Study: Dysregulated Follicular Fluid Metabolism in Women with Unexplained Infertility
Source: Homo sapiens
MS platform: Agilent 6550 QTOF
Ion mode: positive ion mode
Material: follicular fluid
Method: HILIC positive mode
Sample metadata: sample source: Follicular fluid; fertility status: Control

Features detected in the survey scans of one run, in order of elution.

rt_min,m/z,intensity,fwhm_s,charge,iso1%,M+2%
8.64,480.2781,2.1e3,23,-,-,-
8.64,549.2665,2.0e3,43,-,-,-
8.72,277.1164,5.9e3,172,-,-,-
8.72,258.1082,3.1e3,23,-,-,-
8.72,245.1566,2.8e3,516,-,-,-
8.72,258.2765,2.8e3,240,-,-,-
8.72,278.1045,2.2e3,44,-,-,-
8.77,302.3027,4.2e3,422,-,-,-
8.77,184.0692,3.4e3,17,-,-,-
8.77,300.1986,2.1e3,54,-,-,-
8.77,273.1537,2.0e3,43,-,-,-
8.84,377.0012,3.3e3,282,-,-,-
8.84,146.9788,3.3e3,202,-,-,-
8.84,198.1396,2.2e3,82,-,-,-
8.84,399.2010,2.0e3,39,-,-,-
8.84,488.2474,1.9e3,35,-,-,-
8.92,851.2561,4.6e3,19,-,-,-
8.92,265.0009,2.7e3,195,-,-,-
8.92,370.2184,2.0e3,27,-,-,-
8.97,223.9744,2.7e3,164,-,-,-
8.97,238.1099,2.6e3,109,-,-,-
8.97,446.2450,2.4e3,117,-,-,-
8.97,405.1760,1.9e3,23,-,-,-
9.04,410.2413,2.3e3,71,-,-,-
9.10,409.2428,3.4e3,82,-,-,-
9.10,339.3420,3.2e3,255,-,-,-
9.10,200.0949,2.6e3,254,-,-,-
9.10,248.1068,2.1e3,23,-,-,-
9.18,362.2099,1.8e3,36,-,-,-
9.23,138.0554,2.0e3,15,-,-,-
9.30,296.1288,5.7e3,31,-,-,-
9.30,391.2805,4.1e3,290,-,-,-
9.30,253.1609,3.5e3,74,-,-,-
9.30,239.1115,2.1e3,24,-,-,-
9.30,467.2573,2.1e3,35,-,-,-
9.38,327.1702,4.4e3,38,-,-,-
9.38,253.1447,3.8e3,71,-,-,-
9.38,433.2376,2.9e3,121,-,-,-
9.38,436.2242,2.8e3,581,-,-,-
9.43,457.2142,3.3e3,20,-,-,-
9.43,209.1375,2.5e3,142,-,-,-
9.43,319.1659,2.3e3,97,-,-,-
9.43,121.0746,2.2e3,130,-,-,-
9.43,256.1739,1.9e3,43,-,-,-
9.49,383.1963,2.1e3,266,-,-,-
9.49,551.3152,2.0e3,59,-,-,-
9.49,228.0947,1.9e3,234,-,-,-
9.49,486.2867,1.9e3,109,-,-,-
9.57,395.1972,6.3e3,78,-,-,-
9.57,353.2225,2.2e3,40,-,-,-
9.57,507.2829,2.0e3,63,-,-,-
9.57,341.1864,1.9e3,31,-,-,-
9.57,438.2689,1.7e3,24,-,-,-
9.62,481.2498,2.7e3,121,-,-,-
9.62,378.2021,2.2e3,78,-,-,-
9.62,363.0978,1.7e3,186,-,-,-
9.69,267.1234,3.8e3,354,-,-,-
9.69,396.2129,2.7e3,23,-,-,-
9.76,377.1845,2.9e3,573,-,-,-
9.76,388.2496,2.2e3,150,-,-,-
9.76,296.2061,2.0e3,82,-,-,-
9.82,268.1709,4.0e3,208,-,-,-
9.82,521.2722,3.5e3,604,-,-,-
9.82,474.2458,2.6e3,101,-,-,-
9.88,254.0746,2.4e3,466,-,-,-
9.88,316.1987,2.3e3,38,-,-,-
9.88,375.0030,1.8e3,23,-,-,-
9.96,328.1656,2.1e3,131,-,-,-
9.96,593.3136,2.0e3,35,-,-,-
10.01,443.2002,4.4e3,26,-,-,-
10.01,433.2383,2.6e3,20,-,-,-
10.01,269.1134,2.0e3,346,-,-,-
10.01,134.0696,1.8e3,46,-,-,-
10.08,402.2083,4.9e3,15,-,-,-
10.08,466.2328,2.9e3,30,-,-,-
10.08,288.2508,1.7e3,100,-,-,-
10.08,567.3089,1.7e3,27,-,-,-
10.15,363.1729,3.4e3,641,-,-,-
10.27,345.1622,2.5e3,86,-,-,-
10.27,396.1797,2.1e3,112,-,-,-
10.27,129.0646,2.1e3,61,-,-,-
10.35,364.1515,2.1e3,42,-,-,-
10.35,225.1684,1.9e3,69,-,-,-
10.35,296.2058,1.7e3,46,-,-,-
10.40,123.0540,4.1e3,650,-,-,-
10.40,388.2451,2.3e3,43,-,-,-
10.40,334.1080,2.2e3,531,-,-,-
10.40,389.1817,2.2e3,453,-,-,-
10.40,566.3005,2.0e3,109,-,-,-
10.40,319.1695,1.9e3,32,-,-,-
10.40,210.0906,1.7e3,43,-,-,-
10.40,607.2601,1.6e3,53,-,-,-
10.46,452.2218,3.5e3,43,-,-,-
10.46,441.2343,2.0e3,197,-,-,-
10.54,493.2460,2.5e3,562,-,-,-
10.54,144.0639,2.2e3,46,-,-,-
10.54,218.2108,2.1e3,58,-,-,-
10.54,206.1371,1.6e3,23,-,-,-
10.66,275.2750,3.0e3,346,-,-,-
10.66,331.1476,2.7e3,535,-,-,-
10.66,462.2677,2.6e3,27,-,-,-
10.66,370.1856,2.5e3,183,-,-,-
10.66,396.2250,2.4e3,27,-,-,-
10.66,302.1840,1.9e3,173,-,-,-
10.66,261.0891,1.8e3,31,-,-,-
10.66,488.2138,1.6e3,41,-,-,-
10.73,349.1572,3.6e3,712,-,-,-
10.73,136.0846,2.4e3,88,-,-,-
10.73,466.2312,2.3e3,30,-,-,-
10.78,564.3516,1.8e3,68,-,-,-
10.78,412.2542,1.7e3,83,-,-,-
10.78,198.1400,1.7e3,46,-,-,-
10.85,415.1652,2.3e3,53,-,-,-
10.85,316.1964,1.9e3,34,-,-,-
10.85,317.1140,1.7e3,31,-,-,-
10.85,516.3851,1.5e3,27,-,-,-
10.85,431.1535,1.5e3,27,-,-,-
10.92,325.1833,2.4e3,38,-,-,-
10.92,567.3087,1.8e3,75,-,-,-
10.92,252.0975,1.7e3,53,-,-,-
10.98,176.0996,2.6e3,69,-,-,-
10.98,384.1817,2.1e3,27,-,-,-
10.98,446.9754,1.9e3,141,-,-,-
10.98,456.2401,1.8e3,61,-,-,-
11.04,282.1493,2.3e3,37,-,-,-
11.04,509.2739,1.9e3,27,-,-,-
11.04,200.1378,1.8e3,29,-,-,-
11.11,184.0626,2.9e3,26,-,-,-
11.11,483.2599,2.5e3,515,-,-,-
11.11,374.1712,1.5e3,38,-,-,-
11.23,333.0844,4.7e3,39,-,-,-
11.23,468.9570,2.4e3,192,-,-,-
11.23,551.3138,1.8e3,88,-,-,-
11.23,141.1005,1.7e3,43,-,-,-
11.30,502.2248,1.9e3,117,-,-,-
11.30,481.2762,1.5e3,26,-,-,-
11.35,418.0757,4.8e3,456,-,-,-
11.35,332.8818,2.9e3,342,-,-,-
11.35,281.0294,1.7e3,37,-,-,-
11.49,273.1228,1.8e3,94,-,-,-
11.49,332.1249,1.7e3,49,-,-,-
11.49,375.1208,1.6e3,101,-,-,-
11.54,374.1054,3.2e3,14,-,-,-
11.54,248.1089,2.4e3,336,-,-,-
11.54,120.0813,2.2e3,170,-,-,-
11.54,606.3225,1.6e3,45,-,-,-
11.54,153.0633,1.5e3,49,-,-,-
11.60,472.1895,3.8e3,14,-,-,-
11.60,316.1968,1.9e3,30,-,-,-
11.60,415.1607,1.6e3,49,-,-,-
11.73,345.1602,1.9e3,93,-,-,-
11.73,196.0991,1.8e3,81,-,-,-
11.79,410.2391,2.5e3,30,-,-,-
11.79,427.2071,2.5e3,551,-,-,-
11.79,396.1781,2.1e3,56,-,-,-
11.79,156.9601,1.9e3,53,-,-,-
11.79,433.1524,1.6e3,37,-,-,-
11.87,176.0983,2.8e3,42,-,-,-
11.87,507.2890,2.1e3,102,-,-,-
11.87,378.2024,2.0e3,158,-,-,-
11.87,194.9722,1.9e3,153,-,-,-
11.87,296.2055,1.8e3,82,-,-,-
11.87,331.0909,1.6e3,37,-,-,-
11.92,579.3109,2.2e3,505,-,-,-
11.92,554.2977,1.7e3,196,-,-,-
11.98,507.2828,1.9e3,131,-,-,-
11.98,206.1364,1.8e3,30,-,-,-
11.98,141.1006,1.5e3,31,-,-,-
12.05,564.3513,1.6e3,36,-,-,-
12.05,292.1344,1.5e3,29,-,-,-
12.11,264.1033,3.6e3,129,-,-,-
12.17,136.0844,1.9e3,29,-,-,-
12.17,317.1142,1.7e3,120,-,-,-
12.24,323.1716,4.7e3,475,-,-,-
12.24,349.0001,3.7e3,444,-,-,-
12.24,488.2488,1.6e3,51,-,-,-
12.29,259.1078,5.0e3,281,-,-,-
12.29,114.0544,3.9e3,624,-,-,-
12.29,287.1036,2.5e3,258,-,-,-
12.29,376.2231,2.1e3,259,-,-,-
12.29,281.0296,2.1e3,59,-,-,-
12.35,274.0937,2.7e3,18,-,-,-
12.35,238.1266,2.0e3,100,-,-,-
12.35,349.0732,1.8e3,33,-,-,-
12.42,158.0794,3.8e3,19,-,-,-
12.42,130.0855,3.5e3,55,-,-,-
12.42,405.1756,2.1e3,88,-,-,-
12.42,681.3564,1.6e3,59,-,-,-
12.42,536.2788,1.4e3,25,-,-,-
12.48,146.0862,3.4e3,41,-,-,-
12.54,215.0015,2.1e3,349,-,-,-
12.61,150.0546,2.0e3,89,-,-,-
12.61,256.1740,1.9e3,75,-,-,-
12.66,433.2382,2.4e3,18,-,-,-
12.66,561.3011,1.6e3,22,-,-,-
12.66,200.0962,1.6e3,25,-,-,-
12.72,233.1176,2.5e3,386,-,-,-
12.72,370.1979,2.3e3,77,-,-,-
12.72,566.3253,1.9e3,73,-,-,-
12.72,164.0890,1.6e3,29,-,-,-
